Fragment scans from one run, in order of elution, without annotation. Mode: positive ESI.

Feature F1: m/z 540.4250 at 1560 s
80.9850 6
88.9330 4
102.1230 8
123.0970 15
133.1030 7
184.1630 4
257.1670 4
283.2310 8
284.0510 4
300.9700 9
340.3061 100
366.4430 5
477.2561 4
487.3240 5
522.3150 7
522.6380 5

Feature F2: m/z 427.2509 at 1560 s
57.0080 16
58.0381 3
71.0171 20
72.0311 5
81.0580 5
111.0810 3
121.0991 14
122.1230 6
139.1371 33
140.1010 19
149.0890 4
157.0361 4
185.1130 34
186.0571 19
203.1570 100
204.1181 67
205.0780 3
212.9420 5
214.0410 4
214.9100 6
215.9081 4
228.9700 17
230.0000 17
265.1841 3
266.0100 7
279.1111 3
280.0641 6
281.0081 5
281.9520 8
296.1250 7
297.0280 7
298.0540 10

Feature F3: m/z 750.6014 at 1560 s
67.0370 9
69.0591 5
79.0471 8
81.1001 14
91.0650 11
93.0981 11
95.1291 14
97.1280 8
105.1380 10
107.1011 9
109.1210 9
117.1340 5
119.0930 14
121.1460 10
123.1470 5
129.0811 9
131.1210 8
133.1331 11
135.1310 7
145.1021 5
147.1340 7
149.1310 5
157.0791 5
161.1160 5
171.1700 5
175.1310 4
184.0741 29
185.1660 5
203.1830 16
269.2860 8
279.3120 4
361.3030 100
364.3130 16
387.3070 63
390.3070 52
609.6091 8

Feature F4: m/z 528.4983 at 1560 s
56.9580 12
71.0200 16
86.0411 52
89.0871 6
101.0480 10
104.1140 69
111.0220 12
121.1021 9
125.0850 13
129.0461 14
131.1240 5
133.1140 6
163.0630 8
177.1921 9
181.0320 25
182.0150 6
184.0750 100
202.1070 5
215.9190 4
225.2401 5
235.2440 6
237.1750 5
299.1960 7
327.9720 7
331.2971 7
345.1181 7
369.3491 15
399.7940 6
407.2161 5
416.0640 6
469.1021 7
469.4300 21
472.2670 12
493.2800 7
510.3430 42
511.6671 6

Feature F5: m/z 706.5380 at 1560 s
71.0800 14
85.0740 11
86.0920 3
146.9990 31
184.0341 100
185.1000 22
186.0780 7
266.2250 5
561.5701 31
583.5460 28

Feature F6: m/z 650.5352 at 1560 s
123.1010 4
125.1110 4
133.0880 7
135.1650 4
149.1791 4
184.0520 19
217.2021 13
277.1131 4
339.2480 100
481.2690 8
482.2251 5
537.2550 4
538.3900 16
594.4051 7
615.5190 17
632.6870 3

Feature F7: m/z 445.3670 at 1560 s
57.0340 11
71.0960 17
91.1060 21
121.0600 4
122.0631 3
139.0560 21
140.0980 8
149.1300 22
167.0370 16
185.0970 26
186.1120 18
203.0921 100
204.0860 51
223.1010 6
224.9710 9
238.9970 3
324.7580 4
325.1761 6
340.9780 17
342.9280 4
358.9840 92
429.2360 4

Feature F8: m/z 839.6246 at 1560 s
86.0620 7
184.0641 100
185.0141 36
186.0790 25

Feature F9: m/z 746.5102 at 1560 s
86.1210 5
184.0090 100
185.0120 38
186.0271 34
187.1120 11
288.2421 3
364.2690 4
385.3550 18
624.4750 5
705.5350 4

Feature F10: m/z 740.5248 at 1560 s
86.1180 7
184.0811 100
185.0930 27
186.1010 13
313.2851 9
599.5170 24
681.5421 8

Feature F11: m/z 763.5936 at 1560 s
79.0110 3
95.0750 3
184.1100 100
185.0430 39
186.1181 27
187.1120 7
286.2620 35
378.2100 8
379.4240 6
385.1320 17
386.2900 34
746.2640 10

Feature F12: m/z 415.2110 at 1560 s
73.0720 4
90.9621 4
119.0841 100
120.1050 59
123.0960 4
129.0161 4
135.0061 4
150.9731 7
152.0760 4
177.0530 5
216.0801 5
345.9220 6

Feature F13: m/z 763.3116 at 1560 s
69.0530 4
70.9970 4
79.0681 5
81.0110 8
86.0851 25
91.0671 6
105.0640 4
109.1011 8
121.0311 4
123.1200 3
125.0680 4
131.0780 3
135.0061 3
146.9440 43
184.0201 75
184.9841 15
186.1631 8
195.0740 4
264.2520 6
279.2350 17
286.2890 13
287.2580 20
313.3270 5
378.2991 6
385.1660 5
386.3451 13
387.1760 10
559.5810 11
581.5940 24
592.6140 4
623.5350 56
624.1460 5
705.4730 100
705.9070 15
747.2850 7
747.6590 4

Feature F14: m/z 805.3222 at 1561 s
86.0570 11
146.9420 14
184.0990 100
185.0721 10
600.5051 4
621.5250 8
622.5071 71
623.0300 4
746.5580 26

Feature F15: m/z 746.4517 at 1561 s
184.1080 100
184.9290 44
185.9691 17
286.2790 5

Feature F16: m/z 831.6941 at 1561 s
86.0530 15
146.9581 14
184.0811 100
184.9870 11
626.4841 10
647.4711 11
648.6260 64
772.5911 22

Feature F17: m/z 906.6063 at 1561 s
104.0011 16
105.1180 13
117.0750 10
140.8920 9
184.1511 83
224.7591 9
238.8951 12
284.9401 9
293.8620 9
307.9091 22
309.2330 12
342.2700 23
355.7261 13
357.0291 24
358.9700 15
372.2500 9
387.2130 13
416.1730 8
429.9970 16
475.1690 9
505.2740 9
506.3230 27
523.1970 8
528.0090 9
528.3571 10
546.2970 10
552.1660 9
570.2961 14
591.4420 10
629.4490 10
630.6020 18
631.5760 100
643.3980 10
664.2550 16
725.5240 32
808.1260 14

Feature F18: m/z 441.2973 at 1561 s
54.9650 5
56.9400 4
71.0871 3
81.0550 4
83.0470 4
95.0340 7
97.0630 4
99.0520 100
102.0980 3
110.9821 4
153.0160 4
158.9720 14
181.1440 4
184.0570 4
199.0840 3
217.0910 4
265.2510 5
341.3141 3
352.1790 34
381.2591 12
385.2971 4

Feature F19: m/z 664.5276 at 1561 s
97.0350 7
105.0930 15
139.1671 3
160.9771 3
184.0791 100
185.0710 27
193.1170 4
203.1191 6
208.0000 3
240.9631 4
267.2010 4
283.2180 3
287.1650 5
293.2791 4
295.0881 3
311.0960 4
337.2800 4
356.1210 4
397.2710 4
483.5300 3
496.1641 3
497.3281 11
527.4150 4
541.4971 6
544.8150 3
552.1720 7
553.2590 27
587.5710 4
591.3281 4
609.4020 18
609.9720 7
623.7630 6
647.5950 36

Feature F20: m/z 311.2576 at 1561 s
55.0070 8
57.0061 21
66.9720 5
69.0150 16
71.0540 7
73.0490 21
81.0000 9
85.1171 5
91.1080 16
95.0881 9
97.0361 8
109.1250 6
121.1251 7
123.0960 5
135.0460 5
149.0620 3
221.1010 74
225.0400 40
227.0560 5
238.9581 100
293.1650 4

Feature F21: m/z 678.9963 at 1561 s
259.0251 5
262.9741 6
358.7060 15
386.0100 8
386.8830 23
401.7860 18
402.7570 23
403.3230 4
426.7671 11
427.6640 4
427.9790 9
428.3780 6
428.7030 26
429.0691 24
442.6530 5
443.8721 10
445.0040 6
454.9621 5
470.0070 8
470.7491 73
486.0061 16
511.1831 30
511.5540 14
512.8900 59
526.7690 6
527.4611 16
527.9710 24
554.0970 5
554.9150 100
555.4020 6
567.1151 8
567.4210 22
567.7640 4
587.0740 6
623.4960 14
662.3300 5

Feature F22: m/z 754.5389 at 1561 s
183.9710 100
184.9510 56
613.5830 5

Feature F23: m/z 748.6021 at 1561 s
184.0381 100
185.0480 40
186.0811 38
187.0630 9
364.2791 4
385.3340 12
624.5660 4
705.4890 3

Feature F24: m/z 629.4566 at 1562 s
67.0431 6
71.0730 7
79.0780 4
81.0780 9
83.0940 5
85.1140 6
93.1220 8
95.0741 15
97.0571 7
107.1030 6
121.1470 5
135.0531 4
205.2170 5
267.2720 3
271.2990 4
341.3581 61
395.3650 4
443.3160 6
471.3790 9
485.3521 3
499.3610 19
517.2980 5
526.5170 3
527.4570 29
555.4670 23
573.5250 6
583.5500 10
611.5340 100

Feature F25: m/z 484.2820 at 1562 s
81.0870 16
82.9800 10
86.0780 7
88.9920 22
95.0860 20
97.0401 6
101.0841 10
104.1171 100
106.1080 15
109.1160 16
111.0961 6
123.1471 11
133.1440 14
145.1790 7
151.1380 7
155.0170 21
163.1150 7
171.0041 8
183.9660 19
185.0451 14
186.1320 6
189.0051 11
201.1120 8
202.0940 7
203.1291 9
245.2711 7
258.9460 6
285.2190 12
319.1460 6
335.0851 11
335.8110 7
379.8050 11
412.8740 11
431.2310 10
466.2151 9
467.2650 7

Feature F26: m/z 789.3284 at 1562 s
86.1101 9
87.0670 5
95.1070 5
96.9710 6
124.9831 5
146.9720 13
184.1030 100
185.0130 28
186.0510 15
227.0870 3
268.2300 11
270.9620 4
312.2960 92
464.3220 3
584.7120 5
606.5421 10
648.4430 6
649.4971 3
730.0731 4
730.4730 24
730.8780 5
745.5201 3
772.2670 31

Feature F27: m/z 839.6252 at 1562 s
104.0591 4
146.9561 6
183.9850 100
185.0851 22
186.0160 36
187.0241 5
657.6020 15
781.5421 16

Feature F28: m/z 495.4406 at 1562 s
56.9360 16
66.9860 15
69.0240 11
71.0670 27
81.0120 45
83.0940 27
85.0970 28
94.9840 38
96.9820 18
101.0970 4
104.1220 24
109.1080 51
111.1070 6
112.1541 6
123.1171 14
149.1411 4
180.9760 6
183.1660 9
183.9811 14
184.8740 5
193.0650 7
201.0710 4
207.1290 9
211.1960 10
221.1700 5
327.0960 20
333.3230 4
383.2361 63
426.1860 5
439.1581 100
441.1041 8
441.5110 6
442.3910 4
459.3370 6
477.0180 7
477.5081 7

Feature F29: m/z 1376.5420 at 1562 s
436.7370 21
462.8251 31
479.3230 34
490.7290 19
492.7501 30
505.9130 28
539.7890 27
544.8921 32
574.8470 23
575.4670 21
575.9521 36
586.9941 24
589.8400 19
590.7570 38
605.7781 33
616.7690 27
618.8390 62
620.8231 26
645.9330 24
646.8370 24
648.9360 29
650.9070 51
661.0520 29
664.9731 20
673.0450 23
673.9421 32
677.0840 100
678.1170 31
738.9420 20
754.1370 24
756.2250 24
759.1230 27
815.2320 22
885.4820 20
971.9710 23
1063.9120 24

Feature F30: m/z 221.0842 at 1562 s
56.9520 5
72.9661 13
75.0260 9
80.9750 3
89.0690 3
91.0331 15
93.1090 10
121.0430 5
123.1500 3
149.0101 100
177.1270 6
181.1540 4
205.1691 4
209.0011 7

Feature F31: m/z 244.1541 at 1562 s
54.9851 95
56.9600 7
57.9780 3
67.0730 3
69.0560 3
72.9680 24
83.0471 100
84.0181 3
85.0541 5
96.9741 4
109.0130 4
111.0601 3
111.9850 8
113.9360 9
121.1610 7
129.9340 4
141.0301 5
146.0270 5
149.0710 5
157.9161 3
159.9540 25
161.9390 4
163.0910 3
167.0790 4
170.0620 5
174.0041 4
180.1211 3
188.1650 6
197.9521 5
216.0250 15
226.1850 7

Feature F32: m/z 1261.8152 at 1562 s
131.0951 3
167.0170 5
208.0150 5
250.1651 24
262.2541 100
416.0010 3
417.8640 4
436.1280 5
504.4540 7
610.6640 5
613.4060 4
628.5240 29
646.9731 4
709.2750 5
766.3611 4
776.5560 3
798.4241 5
802.6420 4
857.0560 6
876.6100 4
927.2130 4
943.7540 7
952.5270 5
952.8951 6
970.7910 5

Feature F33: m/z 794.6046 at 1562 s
183.9260 100
508.4050 4

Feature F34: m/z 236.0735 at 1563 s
42.9200 4
55.9340 8
57.0071 39
57.9931 12
58.9731 8
77.0170 12
95.0270 50
102.1340 11
104.0770 14
105.0390 7
107.0370 4
110.9711 3
113.0500 6
121.8720 4
123.0281 3
133.1081 5
140.9950 59
158.9350 3
178.8040 3
179.1340 8
180.1151 33
192.0780 3
218.2080 3
219.0410 100

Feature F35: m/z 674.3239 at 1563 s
69.0040 3
184.0201 4
285.2141 4
311.2640 55
314.2701 100
364.2050 11

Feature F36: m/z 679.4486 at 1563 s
184.0291 8
455.2460 15
511.3231 100
566.9431 4
567.4431 66
623.4780 34
661.6070 4

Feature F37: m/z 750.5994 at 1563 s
86.0641 8
120.9580 5
147.0630 4
184.1340 100
185.0480 41
186.0661 38
187.0250 15
188.0630 4
266.2320 3
267.2360 3
364.1790 7
365.2151 4
385.2020 10
386.2970 27
427.5051 3
625.6460 6
706.5610 4
732.2911 5

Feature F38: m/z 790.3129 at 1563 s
71.0620 3
85.0821 3
86.0920 19
146.9750 22
184.0910 100
262.1381 14
313.3090 5
585.6160 13
607.5990 31
649.5300 4
731.5270 75

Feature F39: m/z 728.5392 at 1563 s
68.9660 7
81.0360 11
86.0300 8
91.0560 5
95.0740 7
96.0851 10
96.9391 5
109.1320 7
119.0091 6
120.0100 7
130.0511 7
131.0480 7
133.1510 5
135.1071 5
146.9840 5
184.0990 100
185.1040 13
186.1481 6
203.1500 11
204.1911 7
279.1740 5
280.3390 5
361.3790 7
362.2810 25
363.2921 26
364.3250 46
365.2600 20
366.2041 11
367.1500 16
545.3881 21
545.7401 6
565.6271 5
587.4280 7
611.5920 5
669.5650 14
710.5001 12

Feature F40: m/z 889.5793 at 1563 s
78.9880 8
81.0080 19
83.0610 13
86.0900 22
99.0581 11
109.0261 25
111.1480 12
118.0110 11
123.1421 17
184.1290 38
185.0070 8
249.0571 13
261.2640 13
286.2761 13
300.7721 12
306.0091 10
307.9980 9
341.1790 34
342.2061 11
343.2170 26
363.1750 19
456.4410 8
459.8700 12
478.3850 13
490.4710 8
515.0800 9
519.4440 12
623.5571 10
630.3080 13
630.6160 20
631.5391 100
632.0820 14
662.0120 8
747.8000 12
806.7450 9
808.6901 10

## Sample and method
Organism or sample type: Homo sapiens
Mass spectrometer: Orbitrap Eclipse
Run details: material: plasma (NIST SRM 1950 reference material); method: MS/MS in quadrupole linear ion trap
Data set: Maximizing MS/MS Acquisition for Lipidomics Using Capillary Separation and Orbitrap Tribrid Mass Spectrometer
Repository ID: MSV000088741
